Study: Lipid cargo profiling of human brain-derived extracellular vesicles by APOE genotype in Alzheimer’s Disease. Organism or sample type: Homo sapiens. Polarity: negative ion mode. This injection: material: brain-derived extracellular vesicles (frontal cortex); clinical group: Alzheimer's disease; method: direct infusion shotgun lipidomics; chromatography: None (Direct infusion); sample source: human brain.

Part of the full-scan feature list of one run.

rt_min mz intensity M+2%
1.02 728.563 7.9e4 -
1.02 862.557 7.9e4 -
1.02 848.655 7.7e4 -
1.03 766.541 4.2e5 -
1.03 861.645 2.3e5 -
1.03 840.576 1.8e5 -
1.03 817.537 1.3e5 -
1.03 559.143 1.1e5 -
1.03 888.671 9.5e4 -
1.03 717.529 9.5e4 -
1.03 684.609 9.1e4 -
1.04 655.509 1.3e5 -
1.04 874.657 9.4e4 -
1.04 656.513 8.7e4 -
1.04 560.962 6.9e4 -
1.05 742.500 7.1e4 -
1.05 794.952 7.4e4 -
1.14 680.577 1.3e5 -
1.14 631.546 1.2e5 -
1.14 742.500 7.2e4 -
1.14 584.519 7.0e4 -
1.15 947.469 8.1e4 -
1.15 793.561 7.5e4 -
1.15 815.530 7.4e4 -
1.15 627.478 7.2e4 -
1.16 816.534 2.7e5 -
1.16 904.657 1.1e5 -
1.16 876.672 8.3e4 -
1.16 739.536 8.0e4 -
1.16 653.494 6.3e4 -
1.18 950.536 6.3e4 -
1.22 793.538 1.3e5 -
1.22 608.287 7.6e4 -
1.23 634.338 8.6e4 -
1.23 853.849 8.2e4 -
1.23 736.488 7.3e4 -
1.23 988.848 6.5e4 -
1.26 672.273 2.4e6 -
1.26 860.641 4.2e5 -
1.26 842.552 7.9e4 -
1.26 700.502 6.8e4 -
1.26 760.552 6.6e4 -
1.26 822.582 7.7e5 -
1.26 740.502 1.7e5 -
1.26 795.599 8.6e4 -
1.26 670.593 7.0e4 -
1.26 701.534 6.7e4 -
1.26 603.478 6.3e4 -
1.27 766.518 5.2e5 -
1.27 683.596 3.6e5 -
1.27 574.480 1.5e5 -
1.27 558.334 1.3e5 -
1.27 826.519 1.2e5 -
1.27 762.524 1.1e5 -
1.27 797.568 1.1e5 -
1.28 601.518 2.2e6 -
1.28 769.537 8.0e5 -
1.28 599.502 6.6e5 -
1.28 797.550 6.6e5 -
1.28 586.498 3.9e5 -
1.28 862.657 3.1e5 -
1.28 630.542 3.0e5 -
1.28 849.644 1.5e5 -
1.28 768.516 1.4e5 -
1.28 725.478 1.3e5 -
1.28 656.577 1.1e5 -
1.28 858.662 1.0e5 -
1.28 864.652 9.1e4 -
1.28 651.478 9.0e4 -
1.28 771.519 8.3e4 -
1.28 835.571 7.8e4 -
1.28 791.559 7.3e4 -
1.28 851.529 6.7e4 -
1.28 874.547 6.5e4 -
1.28 581.330 6.2e4 -
1.29 673.265 2.0e6 -
1.29 602.511 1.5e6 -
1.29 628.546 9.6e5 -
1.29 792.534 2.4e5 -
1.29 751.550 1.9e5 -
1.29 680.512 1.6e5 -
1.29 901.549 1.3e5 -
1.29 808.529 1.3e5 -
1.29 896.495 8.1e4 -
1.29 654.561 8.1e4 -
1.29 729.228 7.8e4 -
1.29 752.502 7.3e4 -
1.29 619.919 7.1e4 -
1.29 645.121 6.7e4 -
1.29 806.550 6.6e4 -
1.30 626.530 1.7e5 -
1.30 556.306 9.0e4 -
1.30 681.580 7.8e4 -
1.31 578.276 1.7e5 -
1.31 844.536 1.1e5 -
1.31 658.528 8.7e4 -
1.32 594.343 1.1e5 -
1.32 638.369 7.9e4 -
1.32 881.503 6.5e4 -
1.33 778.519 7.9e4 -
1.34 708.439 1.4e5 -
1.34 872.844 9.0e4 -
1.34 699.982 8.3e4 -
1.34 854.557 6.5e4 -
1.35 637.357 6.5e4 -
1.41 768.570 1.7e5 -
1.41 845.569 1.2e5 -
1.41 834.625 9.0e4 -
1.41 896.495 7.3e4 -
1.41 603.478 6.9e4 -
1.41 879.610 6.4e4 -
1.41 736.489 6.4e4 -
1.44 793.440 6.4e4 -
1.46 620.358 6.3e4 -
1.47 575.483 8.6e4 -
1.47 930.537 8.0e4 -
1.48 806.549 7.2e4 -
1.49 739.535 7.3e4 -
1.51 796.545 1.6e6 -
1.51 916.658 3.0e5 -
1.51 918.637 2.2e5 -
1.51 763.555 1.9e5 -
1.51 798.554 1.3e5 -
1.51 908.644 1.0e5 -
1.51 862.638 9.0e4 -
1.51 762.508 7.2e4 -
1.51 620.947 6.8e4 -
1.51 887.614 6.2e4 -
1.52 794.550 4.9e6 -
1.52 847.648 2.5e5 -
1.52 588.495 1.3e5 -
1.52 739.511 1.2e5 -
1.52 803.526 1.0e5 -
1.52 554.955 1.0e5 -
1.52 601.324 8.4e4 -
1.52 684.947 8.3e4 -
1.52 562.316 8.1e4 -
1.52 614.530 8.0e4 -
1.52 704.947 7.9e4 -
1.52 741.506 7.3e4 -
1.52 843.597 7.1e4 -
1.52 770.955 6.8e4 -
1.52 658.952 6.7e4 -
1.52 875.660 6.7e4 -
1.52 859.665 6.5e4 -
1.52 943.807 6.2e4 -
1.53 782.535 8.4e4 -
1.53 821.537 6.6e4 -
1.54 840.577 1.9e5 -
1.54 904.657 9.8e4 -
1.54 843.437 8.3e4 -
1.54 608.322 8.2e4 -
1.54 965.563 7.4e4 -
1.54 771.519 7.3e4 -
1.54 674.369 6.6e4 -
1.55 780.519 8.5e4 -
1.55 795.574 7.2e4 -
1.56 936.942 1.5e5 -
1.56 825.581 1.1e5 -
1.56 949.532 1.1e5 -
1.56 749.534 9.0e4 -
1.56 715.005 7.5e4 -
1.56 780.953 6.4e4 -
1.57 826.561 8.9e4 -
1.57 968.947 8.6e4 -
1.57 956.926 8.2e4 -
1.57 729.228 7.3e4 -
1.57 736.488 7.1e4 -
1.57 559.288 7.1e4 -
1.57 807.538 6.8e4 -
1.58 581.330 7.6e4 -
1.60 736.990 6.6e4 -
1.60 710.624 6.4e4 -
1.60 856.500 6.2e4 -
1.61 795.599 6.9e4 -
1.62 887.614 7.2e4 -
1.62 650.945 6.7e4 -
1.63 637.356 6.4e4 -
1.66 836.947 7.1e4 -
1.67 654.950 1.5e5 -
1.67 723.983 1.0e5 -
1.67 551.957 7.2e4 -
1.70 822.531 1.7e5 -
1.70 851.566 9.3e4 -
1.70 708.939 7.4e4 -
1.70 851.529 6.3e4 -
1.71 972.838 4.4e5 -
1.71 771.535 2.5e5 -
1.71 844.565 2.3e5 -
1.71 974.834 1.8e5 -
1.71 759.520 1.3e5 -
1.71 934.542 1.2e5 -
1.71 834.625 9.9e4 -
1.71 804.519 9.5e4 -
1.71 604.952 9.0e4 -
1.71 723.481 8.5e4 -
1.71 591.953 8.5e4 -
1.71 826.559 7.4e4 -
1.71 918.544 7.0e4 -
1.71 844.610 7.0e4 -
1.71 910.557 7.0e4 -
1.72 840.577 1.5e5 -
1.72 754.944 1.4e5 -
1.72 726.442 1.2e5 -
1.72 822.565 1.0e5 -
1.72 660.957 7.4e4 -
1.74 594.380 6.4e4 -
1.74 736.990 7.7e4 -
1.74 809.533 6.4e4 -
1.75 986.920 7.5e4 -
1.78 833.556 1.6e5 -
1.78 859.936 1.5e5 -
1.78 797.568 1.2e5 -
1.78 588.957 8.5e4 -
1.78 724.949 7.8e4 -
1.78 940.833 7.4e4 -
1.79 600.514 5.5e6 -
1.79 768.534 2.0e6 -
1.79 603.514 7.0e5 -
1.79 890.641 2.9e5 -
1.79 793.602 2.8e5 -
1.79 892.932 2.6e5 -
1.79 737.539 2.4e5 -
1.79 602.521 2.3e5 -
1.79 903.645 2.1e5 -
1.79 908.927 2.1e5 -
1.79 992.926 2.1e5 -
1.79 693.473 1.7e5 -
1.79 926.430 1.1e5 -
1.79 823.535 9.8e4 -
1.79 916.523 8.3e4 -
1.79 736.489 7.9e4 -
1.79 808.513 7.3e4 -
1.79 842.552 6.6e4 -
1.80 925.928 2.2e5 -
1.80 737.998 1.1e5 -
1.80 828.901 8.0e4 -
1.80 876.627 7.3e4 -
1.81 793.440 1.2e5 -
1.81 658.952 7.9e4 -
1.82 609.951 6.5e5 -
1.82 592.951 6.4e5 -
1.82 742.942 5.4e5 -
1.82 659.949 5.2e5 -
1.82 775.937 3.9e5 -
1.82 792.939 3.8e5 -
1.82 825.934 3.3e5 -
1.82 759.943 3.3e5 -
1.82 586.316 2.8e5 -
1.82 842.935 2.8e5 -
1.82 808.933 2.0e5 -
1.82 958.924 1.9e5 -
1.82 580.965 1.9e5 -
1.82 660.450 1.8e5 -
1.82 560.456 1.8e5 -
1.82 743.444 1.6e5 -
1.82 776.439 1.5e5 -
1.82 898.511 1.4e5 -
1.82 590.953 1.4e5 -
1.82 568.441 1.4e5 -
1.82 574.958 1.3e5 -
1.82 921.853 1.3e5 -
1.82 941.924 1.2e5 -
1.82 960.938 1.1e5 -
1.82 708.939 1.0e5 -
1.82 700.942 9.8e4 -
1.82 909.429 9.6e4 -
1.82 990.928 9.1e4 -
1.82 734.944 8.6e4 -
1.82 600.947 7.8e4 -
1.82 825.310 7.7e4 -
1.82 740.944 7.5e4 -
1.82 559.288 6.6e4 -
1.82 678.364 6.4e4 -
1.83 559.954 6.8e5 -
1.83 642.947 5.7e5 -
1.83 692.945 5.5e5 -
1.83 576.956 4.5e5 -
1.83 675.943 3.6e5 -
1.83 875.931 2.6e5 -
1.83 625.946 2.2e5 -
1.83 840.577 1.9e5 -
1.83 942.929 1.9e5 -
1.83 584.953 1.8e5 -
1.83 617.949 1.8e5 -
1.83 610.453 1.7e5 -
1.83 643.449 1.6e5 -
1.83 680.959 1.3e5 -
1.83 760.444 1.2e5 -
1.83 767.940 1.2e5 -
1.83 991.920 1.1e5 -
1.83 577.457 1.1e5 -
1.83 720.942 1.1e5 -
1.83 942.811 1.1e5 -
1.83 891.927 1.0e5 -
1.83 650.945 9.9e4 -
1.83 817.937 8.9e4 -
1.83 575.959 8.8e4 -
1.83 841.932 8.7e4 -
1.83 890.935 8.6e4 -
1.83 859.432 8.4e4 -
1.83 641.950 8.4e4 -
1.83 834.625 8.3e4 -
1.83 893.434 8.2e4 -
1.83 678.910 7.8e4 -
1.83 910.941 7.5e4 -
1.83 761.903 7.2e4 -
1.83 833.932 6.9e4 -
1.83 780.953 6.6e4 -
1.83 778.519 6.4e4 -
1.83 804.940 6.3e4 -
1.83 608.287 6.3e4 -
1.84 809.939 2.2e5 -
1.84 975.925 1.7e5 -
1.84 758.936 1.5e5 -
1.84 854.937 1.3e5 -
1.84 551.957 1.0e5 -
1.84 728.907 8.2e4 -
1.84 821.519 7.1e4 -
1.85 693.446 1.7e5 -
1.85 780.535 1.1e5 -
1.85 862.557 1.1e5 -
1.85 601.954 9.1e4 -
1.85 861.897 8.6e4 -
1.85 723.480 7.3e4 -
1.86 626.953 2.6e5 -
1.86 676.949 2.3e5 -
1.86 858.930 2.0e5 -
1.86 667.946 1.7e5 -
1.86 593.452 1.5e5 -
1.86 608.954 1.4e5 -
1.86 710.448 1.3e5 -
1.86 826.436 1.2e5 -
1.86 918.838 1.2e5 -
1.86 575.948 1.2e5 -
1.86 684.947 1.1e5 -
1.86 676.444 1.1e5 -
1.86 691.947 1.0e5 -
1.86 959.426 8.7e4 -
1.86 741.945 8.2e4 -
1.87 766.574 7.1e5 -
1.87 767.567 4.4e5 -
1.87 863.660 2.5e5 -
1.87 920.928 1.9e5 -
1.87 926.936 1.6e5 -
1.87 820.935 1.5e5 -
1.87 850.932 1.4e5 -
1.87 954.930 1.4e5 -
1.87 688.952 9.6e4 -
1.87 865.657 9.2e4 -
1.87 710.624 8.8e4 -
1.87 868.537 8.7e4 -
1.87 911.894 8.7e4 -
1.87 918.544 8.4e4 -
1.87 949.568 8.4e4 -
1.87 976.427 8.2e4 -
1.87 704.947 8.1e4 -
1.87 739.535 7.5e4 -
1.87 728.563 7.4e4 -
1.87 651.951 7.3e4 -
1.87 950.536 7.3e4 -
1.87 757.504 6.4e4 -
1.88 668.448 6.5e4 -
1.88 725.940 3.3e5 -
1.88 690.947 1.3e5 -
1.88 778.904 8.1e4 -
1.88 956.926 6.9e4 -
1.89 709.946 4.9e5 -
1.89 558.957 1.8e5 -
1.89 624.956 1.8e5 -
1.89 717.943 1.6e5 -
1.89 634.950 1.6e5 -
1.89 776.944 1.5e5 -
1.89 800.936 1.3e5 -
1.89 790.941 1.3e5 -
1.89 750.939 1.3e5 -
1.89 909.933 1.2e5 -
1.89 876.433 1.2e5 -
1.89 627.454 9.3e4 -
1.89 843.437 9.0e4 -
1.89 645.914 8.7e4 -
1.89 819.538 8.5e4 -
1.89 973.841 7.9e4 -
1.89 756.939 7.9e4 -
1.89 810.947 7.4e4 -
1.89 900.929 7.4e4 -
1.89 867.934 7.1e4 -
1.89 942.425 6.9e4 -
1.89 815.530 6.7e4 -
1.89 856.933 6.6e4 -
1.89 697.612 6.3e4 -
1.92 737.496 1.5e5 -
1.92 959.929 8.2e4 -
1.93 738.542 1.0e5 -
1.94 567.952 1.8e5 -
1.94 744.521 9.0e4 -
1.94 856.501 7.9e4 -
1.94 581.436 7.8e4 -
1.94 699.480 7.7e4 -
1.94 728.563 7.0e4 -
